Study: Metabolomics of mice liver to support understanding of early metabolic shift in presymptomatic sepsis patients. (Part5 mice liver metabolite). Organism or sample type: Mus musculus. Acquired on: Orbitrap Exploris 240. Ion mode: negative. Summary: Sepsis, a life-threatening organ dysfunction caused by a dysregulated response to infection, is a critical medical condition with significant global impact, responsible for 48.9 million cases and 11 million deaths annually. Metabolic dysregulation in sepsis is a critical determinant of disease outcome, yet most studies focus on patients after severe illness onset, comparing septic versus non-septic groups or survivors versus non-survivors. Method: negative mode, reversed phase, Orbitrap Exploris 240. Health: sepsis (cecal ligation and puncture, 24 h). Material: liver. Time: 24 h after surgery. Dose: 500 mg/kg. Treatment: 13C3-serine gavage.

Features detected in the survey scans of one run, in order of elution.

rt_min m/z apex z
1.34 175.072 2.1e5 -
1.34 319.000 1.8e5 1
1.34 283.939 1.6e5 -
1.34 145.062 1.5e5 -
1.34 274.919 1.3e5 -
1.34 266.088 1.1e5 -
1.34 423.963 1.0e5 -
1.34 284.947 1.0e5 -
1.34 380.925 9.6e4 -
1.34 382.922 9.5e4 -
1.34 459.024 7.8e4 -
1.34 384.072 5.4e4 -
1.34 354.976 4.6e4 -
1.35 152.002 1.9e5 -
1.35 257.819 1.4e5 -
1.35 254.986 7.7e4 -
1.35 369.898 6.1e4 -
1.35 307.892 6.0e4 -
1.35 259.816 5.2e4 -
1.35 290.173 4.6e4 -
1.35 230.151 4.1e4 -
1.36 368.059 3.3e5 1
1.36 371.070 6.4e4 -
1.36 97.004 5.4e4 -
1.37 215.905 3.1e5 -
1.37 217.902 2.0e5 -
1.37 179.928 1.4e5 -
1.37 114.031 8.2e4 -
1.37 189.957 7.9e4 -
1.37 225.934 5.5e4 -
1.37 254.935 5.0e4 -
1.37 181.925 4.9e4 -
1.37 274.152 4.9e4 -
1.37 256.933 3.9e4 -
1.38 300.040 1.7e5 -
1.38 166.029 1.5e5 -
1.38 315.950 5.6e4 -
1.38 341.835 5.2e4 -
1.39 146.082 3.0e5 -
1.39 152.120 1.9e5 -
